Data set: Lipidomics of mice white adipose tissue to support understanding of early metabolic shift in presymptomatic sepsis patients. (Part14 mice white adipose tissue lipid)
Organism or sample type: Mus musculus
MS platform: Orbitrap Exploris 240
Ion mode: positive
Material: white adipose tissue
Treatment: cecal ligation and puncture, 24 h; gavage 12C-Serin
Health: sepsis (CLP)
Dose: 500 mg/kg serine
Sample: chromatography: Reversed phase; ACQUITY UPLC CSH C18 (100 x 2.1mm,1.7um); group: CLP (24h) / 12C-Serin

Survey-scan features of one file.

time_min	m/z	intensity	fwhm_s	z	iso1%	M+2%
8.26	775.595	1.5e6	9	1	58	13
8.26	704.212	2.5e5	12	-	-	-
8.26	869.244	2.4e5	6	1	53	-
8.28	753.523	4.0e5	5	-	-	-
8.28	837.566	3.3e5	8	-	-	-
8.28	1169.135	2.6e5	7	-	-	-
8.29	810.600	2.1e6	9	1	46	13
8.29	791.570	2.6e5	7	-	-	-
8.29	818.605	2.3e5	6	1	57	-
8.30	738.505	6.9e5	8	1	43	-
8.30	1220.199	5.0e5	10	1	104	110
8.30	807.571	2.0e5	10	-	-	-
8.30	800.475	2.0e5	7	-	-	-
8.31	746.570	7.9e5	12	1	45	-
8.31	1164.137	7.8e5	10	-	-	-
8.31	787.594	3.8e5	10	-	-	-
8.31	703.213	3.4e5	11	-	-	-
8.32	1165.137	9.6e5	8	1	94	72
8.33	1192.167	2.4e5	7	1	104	-
8.34	766.575	2.2e6	9	1	49	11
8.34	742.196	8.3e5	9	-	-	-
8.34	797.162	2.4e5	9	1	78	68
8.35	741.195	1.1e6	9	-	-	-
8.35	743.195	6.5e5	7	1	44	26
8.35	819.279	4.4e5	12	1	82	40
8.35	1161.233	2.2e5	9	1	98	60
8.35	781.187	2.2e5	9	1	69	67
8.35	751.537	2.1e5	10	-	-	-
8.36	804.265	9.7e5	9	1	71	64
8.37	1104.170	5.9e5	9	1	104	98
8.37	770.510	5.0e5	9	1	44	12
8.37	986.221	2.3e5	17	1	78	79
8.40	910.218	1.7e6	8	1	83	72
8.40	966.284	3.6e5	7	1	84	-
8.42	968.262	3.7e5	9	1	80	59
8.42	940.229	2.0e5	13	-	-	-
8.50	836.197	2.9e5	13	1	73	72
8.52	634.541	9.9e5	8	1	39	12
8.52	648.557	4.8e5	8	1	42	10
8.53	638.270	2.1e6	8	1	62	40
8.53	611.465	2.0e6	9	1	42	9
8.53	627.439	1.5e6	9	1	41	12
8.53	656.525	3.6e5	9	1	44	-
8.53	589.483	2.1e5	9	1	42	-
8.54	792.594	2.3e5	15	1	50	-
8.56	703.213	2.2e5	7	-	-	-
8.57	772.585	6.5e5	11	1	48	13
8.57	764.520	4.9e5	11	1	45	-
8.57	702.211	2.7e5	7	-	-	-
8.58	796.585	8.5e5	10	1	53	19
8.59	1044.204	2.0e5	9	1	91	95
8.62	774.543	9.4e5	13	1	50	-
8.65	596.169	4.5e5	8	1	56	38
8.74	1010.216	7.1e5	9	1	93	86
8.75	954.154	1.9e6	9	1	86	78
8.75	996.200	3.8e5	9	1	95	86
8.76	982.185	6.8e5	11	1	85	82
8.76	742.576	3.2e5	10	1	41	-
8.77	768.591	1.2e6	11	1	50	15
8.78	700.235	2.3e6	14	1	65	45
8.78	1074.287	3.1e5	9	1	99	98
8.78	853.233	3.1e5	11	-	-	-
8.78	875.182	3.0e5	7	1	83	75
8.78	854.229	2.9e5	11	1	55	30
8.79	910.218	4.6e5	12	1	87	80
8.79	1077.287	2.0e5	9	1	62	36
8.83	728.266	2.6e5	7	1	74	46
8.84	880.261	2.9e5	7	1	69	54
8.89	760.199	2.8e5	10	-	-	-
8.89	761.201	2.2e5	9	1	74	35
8.91	711.567	3.9e5	9	1	50	12
8.93	1149.306	2.2e5	9	1	97	66
8.96	794.607	6.5e5	13	1	56	17
8.96	1148.306	2.0e5	9	-	-	-
8.97	674.514	3.6e5	9	-	-	-
9.01	656.458	2.3e5	8	-	-	-
9.02	1132.201	6.3e5	8	1	113	103
9.02	658.540	2.0e5	4	-	-	-
9.03	674.573	1.9e6	8	1	46	11
9.03	1160.233	1.5e6	11	1	115	-
9.03	615.499	6.9e5	9	1	45	-
9.03	688.588	6.7e5	7	1	41	15
9.03	1146.216	2.9e5	10	1	113	97
9.05	798.600	4.7e5	13	-	-	-
9.05	661.482	2.1e5	8	1	36	-
9.06	656.525	3.9e5	8	1	48	-
9.08	746.509	6.5e5	10	1	48	-
9.08	762.476	2.5e5	9	1	41	-
9.08	799.604	2.4e5	13	1	27	-
9.09	810.601	1.5e6	13	1	54	17
9.10	1072.234	3.1e5	13	1	96	-
9.13	928.249	1.4e6	9	1	59	27
9.13	982.312	8.5e5	9	1	87	78
9.13	954.281	8.5e5	9	1	94	81
9.13	714.250	7.5e5	9	1	65	51
9.13	909.226	3.1e5	9	-	-	-
9.13	947.178	2.0e5	9	1	88	106
9.14	891.212	1.3e6	9	1	85	81
9.14	1103.265	2.8e5	14	1	59	29
9.14	931.198	2.0e5	9	1	94	87
9.15	731.606	2.8e6	11	1	45	11
9.15	968.296	3.3e5	9	1	95	80
9.15	801.161	2.7e5	9	1	67	59
9.15	1076.293	2.0e5	7	1	56	34
9.16	1044.204	1.6e6	14	1	98	96
9.16	1100.266	5.0e5	14	1	91	-
9.16	910.221	3.9e5	11	1	92	64
9.17	744.590	1.0e6	13	1	47	12
9.19	754.539	2.9e5	10	1	54	-
9.20	836.611	6.1e5	19	-	-	-
9.20	1102.265	4.4e5	13	-	-	-
9.25	750.543	2.0e6	15	1	47	15
9.27	772.526	2.1e5	13	1	53	-
9.30	756.551	5.0e5	12	1	55	-
9.30	518.457	3.4e5	8	1	39	-
9.30	473.399	2.5e5	9	1	38	-
9.31	490.426	4.9e5	9	1	37	-
9.33	594.244	8.4e5	9	1	51	32
9.33	546.488	5.1e5	9	1	40	-
9.36	770.605	2.6e5	13	1	48	-
9.48	760.238	3.9e5	15	1	62	55
9.48	890.282	2.2e5	7	1	72	-
9.51	834.219	1.2e6	9	1	82	67
9.51	701.531	7.8e5	10	-	-	-
9.53	1133.202	3.1e5	5	1	65	-
9.54	1132.201	2.6e5	9	-	-	-
9.55	700.528	1.8e6	10	-	-	-
9.55	702.535	3.1e5	11	-	-	-
9.55	710.572	2.4e5	9	-	-	-
9.56	1104.170	1.2e6	10	1	105	107
9.56	850.308	6.5e5	10	-	-	-
9.56	1162.233	6.5e5	10	1	53	51
9.56	1160.233	5.8e5	8	1	95	-
9.56	683.544	5.1e5	7	-	-	-
9.56	687.496	3.5e5	7	1	58	-
9.56	724.529	3.2e5	5	-	-	-
9.56	760.466	2.6e5	17	-	-	-
9.57	758.625	4.0e5	10	-	-	-
9.57	985.238	2.6e5	14	1	91	53
9.57	798.599	2.3e5	12	-	-	-
9.57	1075.289	2.0e5	11	-	-	-
9.58	782.567	1.2e6	10	-	-	-
9.58	860.328	1.2e6	9	-	-	-
9.58	859.306	5.5e5	10	-	-	-
9.58	845.291	5.1e5	10	-	-	-
9.58	355.070	4.0e5	9	-	-	-
9.58	803.162	3.2e5	11	-	-	-
9.58	984.240	2.4e5	13	-	-	-
9.58	429.089	2.1e5	8	-	-	-
9.58	759.225	2.0e5	10	-	-	-
9.59	202.078	2.6e6	9	1	13	-
9.59	874.342	2.2e6	9	1	85	61
9.59	741.194	1.3e6	7	1	60	55
9.59	839.210	5.8e5	9	1	63	72
9.59	968.295	5.3e5	10	1	77	-
9.59	702.214	5.0e5	100	-	-	-
9.59	820.380	5.0e5	9	-	-	-
9.59	948.178	4.5e5	7	-	-	-
9.59	703.469	2.6e5	11	1	57	-
9.59	833.295	2.3e5	10	-	-	-
9.60	983.312	1.2e6	10	1	96	53
9.60	982.311	1.2e6	10	-	-	-
9.60	891.211	9.3e5	9	1	71	65
9.60	299.062	8.0e5	8	-	-	-
9.60	614.181	7.3e5	9	-	-	-
9.60	864.266	7.0e5	8	1	74	81
9.60	730.538	4.7e5	9	1	56	-
9.60	820.198	4.4e5	8	-	-	-
9.60	932.204	3.5e5	10	1	91	57
9.60	1074.289	2.7e5	10	-	-	-
9.60	798.542	2.0e5	11	-	-	-
9.61	861.328	9.0e5	8	1	72	35
9.61	757.622	8.8e5	9	-	-	-
9.61	682.541	7.2e5	10	-	-	-
9.61	801.161	5.3e5	12	-	-	-
9.61	359.029	3.7e5	8	1	32	-
9.61	804.159	2.7e5	5	-	-	-
9.61	558.422	2.1e5	8	-	-	-
9.62	818.360	7.3e5	7	-	-	-
9.62	203.086	6.8e5	9	-	-	-
9.62	802.162	4.6e5	10	-	-	-
9.62	947.179	3.4e5	12	-	-	-
9.62	844.537	3.0e5	12	1	54	-
9.62	917.116	2.8e5	8	1	82	-
9.62	949.179	2.5e5	10	1	81	55
9.63	849.310	1.3e6	10	-	-	-
9.63	954.282	1.2e6	10	1	93	84
9.63	899.183	1.0e6	9	1	46	-
9.63	783.570	6.1e5	11	-	-	-
9.63	931.201	3.7e5	10	-	-	-
9.63	970.295	3.4e5	10	1	74	-
9.63	832.294	2.9e5	9	-	-	-
9.63	851.307	2.6e5	9	-	-	-
9.63	615.181	2.5e5	8	-	-	-
9.63	834.295	2.1e5	10	-	-	-
9.63	909.230	2.0e5	8	-	-	-
9.66	690.264	2.4e5	8	-	-	-
9.67	1044.203	6.8e5	14	1	95	101
9.68	1000.268	8.1e5	10	1	88	83
9.68	1057.332	2.5e5	6	1	77	-
9.69	1102.264	3.1e5	14	1	74	-
9.69	1028.173	2.7e5	20	1	101	92
9.69	1056.331	2.2e5	8	-	-	-
9.70	936.304	3.6e5	8	1	70	59
9.72	1101.266	2.9e5	13	-	-	-
9.75	632.525	2.4e5	16	-	-	-
9.79	582.509	1.9e6	9	1	41	9
9.79	560.501	1.4e6	9	1	38	9
9.79	587.465	1.3e6	9	1	40	10
9.79	603.438	9.2e5	9	1	38	17
9.79	576.475	2.8e5	9	1	39	-
9.80	520.509	2.5e6	9	1	40	8
9.80	768.554	3.2e5	11	1	64	-
9.81	1104.170	1.4e6	11	1	109	107
9.81	611.609	1.4e6	9	1	44	-
9.81	1160.232	6.0e5	9	1	111	-
9.81	1132.201	4.3e5	9	1	99	101
9.81	610.540	3.8e5	8	1	43	-
9.82	726.543	3.6e5	28	1	48	-
9.83	1148.215	2.4e5	8	1	46	37
9.84	547.472	2.2e5	9	-	-	-
9.86	832.582	7.5e5	11	1	59	22
9.86	929.268	2.8e5	8	-	-	-
9.90	878.160	5.2e5	12	-	-	-
9.90	808.584	4.3e5	11	1	51	-
9.90	814.535	2.6e5	11	-	-	-
9.90	910.203	2.2e5	9	-	-	-
9.91	893.282	8.1e5	10	1	68	-
9.91	840.216	4.2e5	7	1	42	-
9.92	950.249	2.3e6	11	1	87	-
9.92	920.202	4.1e5	8	1	70	-
9.92	789.610	3.3e5	13	-	-	-
9.92	862.251	3.0e5	9	1	71	58
9.92	880.160	3.0e5	11	1	67	-
9.92	894.553	2.2e5	11	1	44	-
9.93	890.282	2.1e6	9	1	78	70
9.93	915.116	1.6e6	9	-	-	-
9.93	916.117	1.5e6	9	-	-	-
9.93	917.115	1.4e6	9	1	52	34
9.93	877.160	7.1e5	11	-	-	-
9.93	901.137	7.1e5	10	1	61	31
9.93	900.140	6.7e5	9	-	-	-
9.94	908.200	2.4e5	8	1	87	-
9.94	853.251	2.2e5	51	-	-	-
9.95	899.139	7.2e5	9	-	-	-
9.96	879.159	5.1e5	11	-	-	-
9.97	852.250	4.2e5	48	-	-	-
9.97	1074.233	3.2e5	10	-	-	-
9.97	1087.251	2.1e5	8	1	94	60
9.97	463.130	2.0e5	32	-	-	-
9.98	836.617	1.1e6	12	-	-	-
10.01	816.215	4.5e5	9	1	76	40
10.01	1072.233	3.6e5	11	1	94	-
10.01	1086.246	2.0e5	12	-	-	-
10.02	603.439	9.9e5	9	-	-	-
10.02	837.620	6.0e5	13	1	38	-
10.02	815.214	5.1e5	9	-	-	-
10.02	1075.231	2.2e5	11	1	52	-
10.03	582.509	2.9e6	9	1	40	9
10.03	587.465	1.6e6	9	1	40	10
10.03	1100.266	4.9e5	12	1	109	98
10.04	624.557	3.4e5	9	1	39	-
10.05	604.442	3.8e5	10	-	-	-
10.06	610.541	5.8e5	9	1	41	10
10.06	547.472	2.2e5	10	1	39	-
10.15	760.238	5.5e5	12	1	71	53
10.17	1002.247	6.5e5	11	1	95	96
10.18	1058.312	4.5e5	12	1	102	98
10.19	1031.279	4.2e5	11	-	-	-
10.19	750.546	2.8e5	12	-	-	-
10.23	1005.167	1.0e6	10	1	94	89
10.23	1032.278	4.4e5	11	1	36	-
10.23	726.541	2.8e5	9	-	-	-
10.24	1026.283	1.4e6	9	1	100	84
10.24	991.187	4.1e5	8	-	-	-
10.24	969.207	3.5e5	12	1	57	53
10.24	768.556	3.5e5	9	1	64	-
10.24	809.085	3.4e5	8	-	-	-
10.24	967.211	3.1e5	12	-	-	-
10.24	586.521	2.9e5	8	1	43	-
10.24	1025.260	2.8e5	6	-	-	-
10.24	1011.250	2.5e5	9	-	-	-
10.24	776.837	2.1e5	9	-	-	-
10.25	1040.300	1.2e6	10	1	87	83
10.25	564.534	4.5e5	8	1	35	-
10.25	938.539	4.2e5	9	1	63	-
10.25	990.191	3.8e5	8	-	-	-
10.25	758.570	3.0e5	10	-	-	-
10.25	998.249	2.1e5	5	-	-	-
10.26	824.556	1.5e6	8	-	-	-
10.26	876.570	4.7e5	10	-	-	-
10.26	798.091	4.1e5	7	-	-	-
10.26	989.183	2.7e5	6	-	-	-
10.26	970.557	2.5e5	10	-	-	-
10.26	854.576	2.0e5	12	1	83	-
10.27	942.561	3.6e5	8	1	46	47
10.27	845.653	3.5e5	7	-	-	-
10.27	759.571	2.4e5	7	-	-	-
10.27	1013.562	2.4e5	8	-	-	-
10.28	1009.161	3.9e5	8	1	48	-
10.28	839.569	3.5e5	6	2	57	-
10.28	805.576	3.4e5	9	2	105	-
10.28	968.213	3.3e5	8	-	-	-
10.28	371.241	3.0e5	12	-	-	-
10.28	992.190	2.8e5	6	1	73	-
10.28	860.695	2.2e5	7	-	-	-
10.28	866.543	2.0e5	8	-	-	-
10.29	870.552	9.5e5	11	1	46	-
10.29	825.558	8.6e5	8	1	53	-
10.29	844.652	3.9e5	7	-	-	-
10.29	877.575	2.9e5	7	-	-	-
10.29	906.548	2.1e5	6	-	-	-
10.30	412.777	6.0e5	9	2	42	-
10.30	477.756	2.2e5	8	2	51	-
10.30	860.523	2.0e5	10	-	-	-
10.31	945.577	5.4e5	9	1	40	-
10.31	596.224	2.4e5	20	-	-	-
10.31	787.726	2.3e5	10	-	-	-
10.32	1399.074	5.0e5	5	1	84	43
10.32	859.691	4.1e5	8	-	-	-
10.32	440.358	2.8e5	12	-	-	-
10.32	893.554	2.3e5	13	-	-	-
10.32	1044.274	2.3e5	10	-	-	-
10.32	892.543	2.2e5	14	-	-	-
10.33	663.496	9.6e5	8	1	60	-
10.33	679.471	7.3e5	8	-	-	-
10.35	718.538	2.8e6	10	1	42	13
10.35	658.540	1.9e6	8	1	40	14
10.35	1072.234	1.0e6	9	1	89	98
10.35	686.572	5.0e5	7	1	68	-
10.35	635.539	4.0e5	4	-	-	-
10.35	634.540	3.6e5	11	-	-	-
10.35	682.486	2.1e5	15	-	-	-
10.36	611.534	7.1e5	9	-	-	-
10.36	622.540	3.6e5	8	-	-	-
10.36	236.168	2.2e5	15	-	-	-
10.36	700.587	2.2e5	10	-	-	-
10.37	652.531	3.1e5	7	-	-	-
10.37	724.534	2.8e5	3	-	-	-
10.37	744.447	2.1e5	10	-	-	-
10.38	1101.266	2.3e6	9	1	85	56
10.38	728.230	7.1e5	10	1	70	52
10.38	311.258	7.0e5	8	1	27	-
10.38	1086.249	4.8e5	8	1	89	85
10.38	743.437	2.7e5	10	-	-	-
10.38	1106.262	2.5e5	6	-	-	-
10.39	1100.267	1.9e6	10	-	-	-
10.39	675.451	5.3e5	9	1	45	-
10.39	1050.202	5.2e5	11	-	-	-
10.39	649.552	2.2e5	9	-	-	-
10.40	591.499	1.5e6	9	1	42	9
10.40	664.587	9.2e5	7	1	43	-
10.40	337.273	7.2e5	10	1	21	-
10.41	573.488	1.8e6	9	1	40	-
10.44	1133.203	2.3e5	6	-	-	-
10.46	955.285	2.5e5	6	-	-	-
10.48	1107.170	7.3e5	9	1	58	-
10.48	928.251	5.1e5	7	1	50	-
10.48	297.083	2.6e5	7	-	-	-
10.48	668.618	2.0e5	20	-	-	-
10.49	802.285	8.0e5	9	-	-	-
10.49	982.312	5.9e5	12	-	-	-
10.49	984.311	3.7e5	8	-	-	-
10.49	968.298	2.0e5	3	-	-	-
10.50	1104.171	8.9e5	10	1	109	-
10.50	803.286	7.7e5	8	1	67	43
10.50	1160.232	6.4e5	10	1	110	105
10.50	816.300	3.1e5	8	-	-	-
10.51	821.191	9.0e5	7	-	-	-
10.51	954.281	4.4e5	6	-	-	-
10.51	746.260	4.1e5	7	-	-	-
10.52	855.149	2.5e6	8	-	-	-
10.52	840.218	1.1e6	11	1	35	-
10.52	891.284	8.9e5	10	1	87	-
10.52	744.260	7.8e5	11	-	-	-
10.52	926.251	7.3e5	4	-	-	-
10.52	848.236	4.1e5	4	-	-	-
10.52	761.238	2.6e5	12	-	-	-
10.53	876.267	2.2e6	9	1	85	77
10.54	861.235	5.6e5	6	-	-	-
10.54	860.236	5.5e5	6	-	-	-
10.54	214.918	3.6e5	6	-	-	-
10.55	203.086	1.9e6	12	-	-	-
10.55	839.173	7.8e5	8	1	77	-
10.55	223.064	3.9e5	6	-	-	-
10.56	963.251	2.6e6	8	-	-	-
10.56	857.148	1.8e6	9	1	59	37
10.56	890.283	9.8e5	8	-	-	-
10.57	1025.300	1.7e6	11	-	-	-
10.57	285.010	1.3e6	7	-	-	-
10.57	966.247	1.2e6	8	1	62	-
10.57	1007.284	8.7e5	9	-	-	-
10.57	249.826	6.0e5	11	-	-	-
10.57	1061.348	5.7e5	10	-	-	-
10.57	281.051	5.0e5	11	-	-	-
10.57	250.325	4.8e5	8	-	-	-
10.59	1031.317	2.8e6	10	1	42	-
10.59	359.028	2.8e6	7	-	-	-
10.59	856.150	1.9e6	10	-	-	-
10.59	1039.315	1.6e6	12	-	-	-
